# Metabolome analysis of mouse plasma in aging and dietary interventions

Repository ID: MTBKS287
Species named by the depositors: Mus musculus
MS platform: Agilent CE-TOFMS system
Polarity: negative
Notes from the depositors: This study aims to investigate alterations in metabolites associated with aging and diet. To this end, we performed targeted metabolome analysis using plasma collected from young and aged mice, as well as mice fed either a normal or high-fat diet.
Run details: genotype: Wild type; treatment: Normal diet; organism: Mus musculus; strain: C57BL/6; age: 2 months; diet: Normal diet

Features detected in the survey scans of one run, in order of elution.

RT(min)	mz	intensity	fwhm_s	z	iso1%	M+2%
23.02	123.993	1.7e3	14	-	-	-
23.03	120.900	2.5e3	3	-	-	-
23.03	92.587	1.7e3	7	-	-	-
23.04	119.860	7.5e3	5	-	-	-
23.04	61.190	2.2e3	6	-	-	-
23.04	61.513	1.7e3	9	-	-	-
23.04	121.727	1.6e3	5	-	-	-
23.05	92.341	3.0e3	5	-	-	-
23.05	61.591	1.6e3	5	-	-	-
23.05	682.023	1.6e3	19	-	-	-
23.06	120.173	7.1e3	13	-	-	-
23.07	60.184	6.5e3	11	-	-	-
23.07	58.811	4.3e3	8	-	-	-
23.07	120.715	3.0e3	8	-	-	-
23.10	60.121	8.7e3	5	-	-	-
23.10	119.962	6.4e3	5	-	-	-
23.10	118.198	1.9e3	6	-	-	-
23.10	118.559	1.7e3	5	-	-	-
23.10	118.704	1.6e3	4	-	-	-
23.10	61.742	1.6e3	7	-	-	-
23.12	60.446	4.4e3	4	-	-	-
23.12	92.218	4.1e3	6	-	-	-
23.13	118.590	1.6e3	4	-	-	-
23.14	60.817	2.7e3	5	-	-	-
23.14	150.043	1.3e3	11	-	-	-
23.15	94.991	1.9e3	23	-	-	-
23.16	60.609	3.5e3	6	-	-	-
23.16	118.255	2.1e3	9	-	-	-
23.16	118.933	1.9e3	12	-	-	-
23.17	58.722	4.1e3	6	-	-	-
23.17	61.090	3.0e3	11	-	-	-
23.19	118.768	1.6e3	5	-	-	-
23.20	59.914	7.7e3	4	-	-	-
23.20	120.357	4.6e3	4	-	-	-
23.20	60.736	2.9e3	7	-	-	-
23.20	62.024	2.5e3	3	-	-	-
23.20	118.603	1.8e3	4	-	-	-
23.21	120.881	2.5e3	5	-	-	-
23.21	118.539	1.8e3	5	-	-	-
23.22	60.895	2.6e3	3	-	-	-
23.22	118.084	1.8e3	7	-	-	-
23.22	92.587	1.7e3	5	-	-	-
23.22	118.812	1.5e3	6	-	-	-
23.23	58.784	4.2e3	5	-	-	-
23.23	92.374	2.7e3	7	-	-	-
23.23	61.263	2.2e3	14	-	-	-
23.23	92.693	1.5e3	6	-	-	-
23.24	120.446	4.1e3	3	-	-	-
23.24	124.039	1.5e3	5	-	-	-
23.25	60.926	2.6e3	10	-	-	-
23.26	60.781	2.8e3	7	-	-	-
23.26	144.991	2.2e3	3	-	-	-
23.26	61.399	1.9e3	4	-	-	-
23.27	123.994	1.8e3	6	-	-	-
23.29	118.267	2.1e3	5	-	-	-
23.30	92.342	3.0e3	9	-	-	-
23.30	144.995	2.1e3	7	-	-	-
23.32	118.622	1.7e3	5	-	-	-
23.33	60.166	6.9e3	7	-	-	-
23.33	60.935	2.5e3	5	-	-	-
23.34	61.299	2.0e3	5	-	-	-
23.34	123.990	1.5e3	5	-	-	-
23.35	58.660	4.0e3	11	-	-	-
23.35	120.740	3.0e3	5	-	-	-
23.35	62.028	2.6e3	13	-	-	-
23.35	60.963	2.4e3	5	-	-	-
23.35	144.990	2.3e3	11	-	-	-
23.35	89.024	1.5e3	9	-	-	-
23.35	682.031	1.4e3	6	-	-	-
23.36	120.173	7.0e3	11	-	-	-
23.36	61.481	1.7e3	8	-	-	-
23.37	118.933	1.8e3	11	-	-	-
23.39	120.409	4.0e3	3	-	-	-
23.39	60.564	3.6e3	7	-	-	-
23.40	60.437	4.2e3	5	-	-	-
23.40	118.983	1.7e3	5	-	-	-
23.41	92.380	2.7e3	8	-	-	-
23.41	94.991	1.6e3	5	-	-	-
23.41	61.856	1.4e3	4	-	-	-
23.42	61.235	2.4e3	9	-	-	-
23.42	123.991	1.9e3	16	-	-	-
23.43	60.536	3.7e3	5	-	-	-
23.43	60.581	3.5e3	4	-	-	-
23.43	61.213	2.2e3	5	-	-	-
23.43	61.345	2.0e3	3	-	-	-
23.43	61.541	1.7e3	4	-	-	-
23.44	58.941	4.5e3	5	-	-	-
23.47	120.459	4.1e3	13	-	-	-
23.47	60.554	3.6e3	4	-	-	-
23.49	92.291	3.4e3	8	-	-	-
23.49	62.071	1.5e3	6	-	-	-
23.50	60.491	4.1e3	9	-	-	-
23.50	118.920	1.8e3	7	-	-	-
23.51	682.020	1.6e3	9	-	-	-
23.52	120.395	4.4e3	6	-	-	-
23.52	61.281	2.1e3	5	-	-	-
23.52	118.072	1.8e3	13	-	-	-
23.53	120.209	7.0e3	7	-	-	-
23.53	92.313	3.2e3	7	-	-	-
23.54	62.031	2.7e3	9	-	-	-
23.55	60.184	6.6e3	15	-	-	-
23.56	60.337	5.0e3	8	-	-	-
23.56	118.432	2.1e3	7	-	-	-
23.56	92.503	1.9e3	5	-	-	-
23.58	60.206	6.1e3	4	-	-	-
23.58	60.663	3.3e3	11	-	-	-
23.58	124.035	1.6e3	9	-	-	-
23.59	194.989	2.8e3	17	-	-	-
23.59	118.261	1.8e3	7	-	-	-
23.61	58.865	4.0e3	7	-	-	-
23.61	61.454	1.8e3	9	-	-	-
23.61	61.609	1.6e3	3	-	-	-
23.62	92.162	5.9e3	5	-	-	-
23.62	60.718	3.1e3	7	-	-	-
23.62	682.023	1.6e3	72	-	-	-
23.62	61.874	1.4e3	5	-	-	-
23.63	58.785	4.1e3	7	-	-	-
23.63	106.025	1.7e3	5	-	-	-
23.64	59.945	7.6e3	9	-	-	-
23.64	120.173	7.0e3	6	-	-	-
23.64	120.453	4.0e3	5	-	-	-
23.64	118.691	1.7e3	10	-	-	-
23.65	134.044	3.0e3	274	-	-	-
23.66	120.383	4.3e3	6	-	-	-
23.66	60.563	3.6e3	6	-	-	-
23.66	121.464	1.7e3	6	-	-	-
23.68	58.466	1.8e3	3	-	-	-
23.68	123.993	1.7e3	15	-	-	-
23.69	58.941	4.6e3	9	-	-	-
23.69	58.669	3.9e3	6	-	-	-
23.69	124.035	1.6e3	9	-	-	-
23.69	61.856	1.5e3	14	-	-	-
23.71	60.423	4.3e3	5	-	-	-
23.71	61.090	3.1e3	7	-	-	-
23.71	118.565	1.7e3	6	-	-	-
23.72	120.242	5.6e3	4	-	-	-
23.72	106.021	1.7e3	5	-	-	-
23.74	121.675	1.4e3	7	-	-	-
23.76	120.600	3.3e3	5	-	-	-
23.78	120.888	2.4e3	5	-	-	-
23.78	118.426	1.9e3	4	-	-	-
23.79	119.771	9.3e3	11	-	-	-
23.79	58.878	4.0e3	6	-	-	-
23.79	65.996	1.5e3	7	-	-	-
23.80	61.705	1.5e3	5	-	-	-
23.81	144.991	2.4e3	15	-	-	-
23.81	118.185	1.9e3	7	-	-	-
23.81	94.992	1.7e3	36	-	-	-
23.82	120.331	4.9e3	5	-	-	-
23.84	60.184	6.7e3	31	-	-	-
23.84	58.820	4.1e3	7	-	-	-
23.84	60.790	2.8e3	3	-	-	-
23.84	61.472	1.9e3	5	-	-	-
23.84	72.994	1.4e3	55	-	-	-
23.85	120.211	5.8e3	5	-	-	-
23.86	118.350	1.9e3	5	-	-	-
23.86	152.054	1.4e3	4	-	-	-
23.88	194.984	2.9e3	34	-	-	-
23.88	123.989	1.9e3	14	-	-	-
23.88	77.023	1.6e3	17	-	-	-
23.88	89.026	1.5e3	24	-	-	-
23.89	60.166	7.0e3	50	-	-	-
23.89	58.941	4.5e3	4	-	-	-
23.89	77.996	4.2e3	110	-	-	-
23.89	124.040	1.4e3	5	-	-	-
23.91	59.895	8.0e3	6	-	-	-
23.91	60.464	4.3e3	5	-	-	-
23.92	60.274	5.7e3	6	-	-	-
23.92	61.235	2.2e3	10	-	-	-
23.93	180.087	1.6e3	633	-	-	-
23.93	344.977	1.6e3	79	-	-	-
23.94	61.920	1.4e3	10	-	-	-
23.96	92.291	3.4e3	7	-	-	-
23.96	121.303	2.2e3	7	-	-	-
23.96	144.995	2.1e3	8	-	-	-
23.99	61.299	2.1e3	6	-	-	-
23.99	118.438	2.0e3	3	-	-	-
23.99	124.035	1.6e3	8	-	-	-
23.99	117.940	1.5e3	9	-	-	-
23.99	61.938	1.3e3	5	-	-	-
24.00	61.090	3.0e3	6	-	-	-
24.00	61.117	2.9e3	11	-	-	-
24.00	120.862	2.6e3	5	-	-	-
24.00	118.053	1.7e3	5	-	-	-
24.00	118.723	1.6e3	5	-	-	-
24.00	106.025	1.6e3	4	-	-	-
24.02	60.414	4.4e3	6	-	-	-
24.03	58.713	4.0e3	6	-	-	-
24.03	118.299	2.0e3	7	-	-	-
24.04	60.799	2.8e3	5	-	-	-
24.04	144.991	2.5e3	5	-	-	-
24.04	121.176	2.3e3	5	-	-	-
24.04	123.993	1.8e3	12	-	-	-
24.05	121.746	1.5e3	9	-	-	-
24.07	120.773	2.7e3	5	-	-	-
24.09	118.451	1.8e3	7	-	-	-
24.10	152.059	1.5e3	63	-	-	-
24.11	122.037	2.5e3	7	-	-	-
24.11	118.927	1.7e3	5	-	-	-
24.11	89.024	1.4e3	9	-	-	-
